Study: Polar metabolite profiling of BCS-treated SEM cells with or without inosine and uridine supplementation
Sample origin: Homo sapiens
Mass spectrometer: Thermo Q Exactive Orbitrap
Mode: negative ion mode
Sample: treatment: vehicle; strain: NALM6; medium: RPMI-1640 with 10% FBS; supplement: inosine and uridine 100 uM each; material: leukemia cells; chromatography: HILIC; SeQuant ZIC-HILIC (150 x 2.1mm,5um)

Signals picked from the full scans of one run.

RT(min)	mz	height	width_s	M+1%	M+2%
8.94	80.965	1.1e6	190	-	-
8.94	460.078	4.4e5	29	-	-
8.94	423.078	3.6e5	16	-	-
8.94	159.031	3.4e5	25	-	-
8.94	405.048	2.5e5	15	-	-
8.94	297.083	2.3e5	10	-	-
8.94	221.031	1.9e5	22	-	-
8.94	312.172	1.5e5	14	-	-
8.94	279.072	1.5e5	6	-	-
8.94	269.030	1.5e5	16	-	-
8.94	113.037	1.1e5	13	-	-
8.95	319.031	1.8e6	14	-	-
8.95	278.998	5.8e5	28	-	-
8.95	319.047	3.7e5	23	-	-
8.95	494.082	2.8e5	13	-	-
8.95	121.031	2.5e5	50	-	-
8.95	238.979	2.2e5	18	-	-
8.95	116.984	1.9e5	23	-	-
8.95	607.938	1.8e5	15	-	-
8.95	379.088	1.5e5	13	-	-
8.95	115.041	1.4e5	10	-	-
8.95	193.008	1.3e5	14	-	-
8.97	249.062	7.9e5	16	-	-
8.97	323.029	4.9e5	10	-	-
8.97	311.062	3.3e5	16	-	-
8.97	219.052	3.2e5	22	-	-
8.97	189.041	3.1e5	20	-	-
8.97	329.051	1.4e5	21	-	-
8.97	84.009	1.4e5	6	-	-
8.97	205.160	1.4e5	9	-	-
8.97	114.057	1.3e5	8	-	-
8.97	313.037	1.2e5	7	-	-
8.99	83.014	1.0e6	5	-	-
8.99	495.079	9.5e5	18	-	-
8.99	511.074	4.0e5	14	-	-
8.99	409.008	3.0e5	30	-	-
8.99	341.109	2.1e5	16	-	-
8.99	171.031	1.9e5	16	-	-
8.99	422.996	1.5e5	17	-	-
8.99	174.984	8.9e4	13	-	-
